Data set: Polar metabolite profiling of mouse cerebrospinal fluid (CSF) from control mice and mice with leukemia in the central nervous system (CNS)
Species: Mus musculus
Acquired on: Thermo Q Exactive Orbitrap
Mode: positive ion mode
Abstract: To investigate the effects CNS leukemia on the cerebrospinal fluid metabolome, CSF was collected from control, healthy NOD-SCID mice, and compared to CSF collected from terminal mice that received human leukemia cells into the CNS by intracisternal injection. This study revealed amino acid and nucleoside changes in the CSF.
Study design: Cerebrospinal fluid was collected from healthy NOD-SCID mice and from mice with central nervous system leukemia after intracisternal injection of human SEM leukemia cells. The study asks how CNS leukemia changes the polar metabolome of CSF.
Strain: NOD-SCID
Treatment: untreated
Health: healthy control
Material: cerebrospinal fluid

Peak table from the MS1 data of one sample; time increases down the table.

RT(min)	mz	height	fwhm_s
10.30	116.126	3.4e5	61
10.30	207.097	3.2e5	11
10.32	263.123	1.1e6	13
10.32	259.092	7.9e5	25
10.32	262.175	7.4e5	29
10.32	106.086	7.1e5	27
10.32	166.012	5.1e5	14
10.32	324.128	4.8e5	24
10.32	166.085	4.2e5	14
10.32	275.134	3.6e5	11
10.32	157.097	3.5e5	18
10.32	307.113	3.3e5	81
10.32	269.076	2.9e5	25
10.32	270.060	2.1e5	10
10.35	220.081	3.0e6	43
10.35	178.071	2.5e6	37
10.35	166.078	1.9e6	25
10.35	305.097	1.5e6	17
10.35	167.068	1.0e6	25
10.35	215.066	8.1e5	21
10.35	235.056	7.1e5	22
10.35	564.212	5.2e5	25
10.35	122.085	4.2e5	25
10.35	305.145	3.8e5	10
10.35	172.116	3.6e5	454
10.35	166.059	3.6e5	14
10.35	253.066	3.1e5	21
10.35	292.113	2.9e5	24
10.37	350.107	1.1e6	41
10.37	278.123	9.1e5	16
10.37	356.129	7.5e5	10
10.37	320.108	5.0e5	17
10.37	404.118	4.2e5	76
10.37	394.133	4.0e5	70
10.37	349.123	3.4e5	30
10.37	237.108	2.7e5	17
10.37	329.097	2.7e5	17
10.40	192.086	1.8e6	37
10.40	130.086	1.3e6	54
10.40	247.092	1.3e6	16
10.40	176.066	1.0e6	11
10.40	291.118	8.9e5	16
10.40	184.108	8.5e5	67
10.40	305.133	7.9e5	13
10.40	145.097	7.1e5	32
10.40	273.107	6.5e5	21
10.40	124.087	5.6e5	32
10.40	428.083	5.5e5	17
10.40	321.128	5.1e5	24
10.40	215.055	4.3e5	17
10.40	317.097	4.3e5	25
10.40	295.113	4.2e5	11
10.40	233.076	3.9e5	17
10.40	196.081	3.6e5	21
10.40	241.081	3.2e5	41
10.40	157.061	3.0e5	60
10.40	252.118	3.0e5	6
10.40	341.097	2.8e5	30
10.43	238.092	2.0e6	78
10.43	236.123	1.6e6	14
10.43	158.045	1.2e6	78
10.43	326.107	1.1e6	24
10.43	380.118	1.0e6	22
10.43	352.123	9.4e5	46
10.43	216.050	9.2e5	22
10.43	242.065	8.9e5	25
10.43	374.107	7.7e5	40
10.43	335.108	7.3e5	25
10.43	422.128	6.4e5	41
10.43	450.123	5.8e5	56
10.43	233.065	5.6e5	13
10.43	239.066	5.4e5	22
10.43	303.081	4.8e5	65
10.43	299.086	4.2e5	21
10.43	305.049	4.1e5	19
10.43	289.102	4.0e5	76
10.43	85.028	3.2e5	29
10.43	376.123	3.1e5	14
10.43	424.144	2.9e5	22
10.43	148.054	2.8e5	13
10.43	176.082	2.8e5	65
10.43	351.102	2.7e5	19
10.43	331.064	2.6e5	14
10.43	256.030	2.6e5	10
10.43	237.079	2.6e5	8
10.43	74.098	2.5e5	14
10.43	105.074	2.5e5	22
10.43	167.045	2.1e5	16
10.45	294.081	2.2e6	21
10.45	248.076	2.0e6	38
10.45	276.071	1.9e6	21
10.45	206.066	1.9e6	16
10.45	260.076	1.4e6	59
10.45	312.128	1.3e6	16
10.45	288.071	7.8e5	41
10.45	354.102	7.2e5	62
10.45	208.081	7.2e5	38
10.45	410.128	6.6e5	49
10.45	400.086	6.4e5	17
10.45	262.103	6.3e5	11
10.45	221.113	6.1e5	43
10.45	156.029	5.3e5	19
10.45	323.107	4.2e5	35
10.45	344.097	4.2e5	56
10.45	122.077	3.9e5	83
10.45	249.060	3.8e5	10
10.45	285.071	3.7e5	16
10.45	347.107	3.7e5	45
10.45	452.139	3.5e5	51
10.45	446.093	3.3e5	21
10.45	382.097	2.6e5	8
10.45	430.119	2.5e5	14
10.48	275.087	2.4e6	17
10.48	232.081	2.2e6	41
10.48	348.092	1.4e6	21
10.48	233.026	9.0e5	11
10.48	362.107	6.9e5	80
10.48	173.055	5.7e5	21
10.48	342.081	4.1e5	68
10.48	306.117	3.4e5	22
10.48	447.072	3.3e5	21
10.51	290.086	1.5e6	35
10.51	174.039	1.4e6	16
10.51	277.102	1.1e6	13
10.51	289.052	8.1e5	13
10.51	177.066	7.3e5	33
10.51	217.081	7.2e5	19
10.51	332.097	6.9e5	43
10.51	340.063	5.0e5	17
10.51	300.070	4.6e5	65
10.51	273.071	4.5e5	21
10.51	365.068	4.4e5	19
10.51	173.044	4.2e5	11
10.51	224.055	3.4e5	38
10.51	254.065	3.1e5	37
10.51	370.076	2.5e5	59
10.51	148.066	2.3e5	13
10.53	235.092	2.1e6	16
10.53	146.045	1.6e6	29
10.53	260.196	1.2e6	19
10.53	226.055	1.1e6	13
10.53	392.118	8.5e5	43
10.53	360.092	7.5e5	78
10.53	188.055	6.2e5	37
10.53	113.023	6.2e5	21
10.53	436.107	5.6e5	19
10.53	444.078	4.1e5	11
10.53	309.100	3.2e5	21
10.53	384.149	3.1e5	13
10.53	426.067	2.8e5	6
10.53	116.016	2.6e5	13
10.53	295.084	2.2e5	17
10.56	284.097	2.8e6	16
10.56	261.071	1.7e6	13
10.56	164.055	1.3e6	13
10.56	195.076	1.2e6	35
10.56	371.060	1.1e6	21
10.56	214.071	7.7e5	48
10.56	258.060	7.5e5	73
10.56	439.019	4.8e5	10
10.56	152.070	3.3e5	25
10.56	372.091	3.2e5	99
10.56	180.065	2.7e5	40
10.56	338.118	2.3e5	21
10.56	312.071	2.3e5	35
10.59	291.082	1.4e6	11
10.59	304.102	1.3e6	86
10.59	366.102	1.2e6	40
10.59	151.086	7.7e5	37
10.59	398.128	7.3e5	27
10.59	434.128	4.7e5	56
10.59	140.034	4.4e5	43
10.59	166.050	4.1e5	119
10.59	251.040	4.0e5	8
10.59	333.092	3.7e5	67
10.59	140.070	3.3e5	52
10.59	178.050	2.6e5	30
10.59	227.066	2.5e5	25
10.59	449.091	2.5e5	27
10.59	189.095	2.1e5	37
10.61	186.039	8.9e5	51
10.61	265.102	6.9e5	65
10.61	393.113	5.6e5	19
10.61	382.133	4.5e5	96
10.61	307.065	4.0e5	41
10.61	210.076	3.9e5	22
10.61	480.134	3.6e5	46
10.61	134.117	2.8e5	19
10.61	136.039	2.2e5	64
10.61	100.039	2.2e5	11
10.64	168.029	6.2e5	14
10.64	206.113	3.9e5	25
10.64	207.076	3.2e5	59
10.64	217.031	2.3e5	6
10.67	142.026	2.2e6	16
10.67	212.055	1.9e6	21
10.67	183.040	2.8e5	6
10.67	401.070	2.2e5	18
10.69	233.149	2.4e6	13
10.69	128.034	1.6e6	88
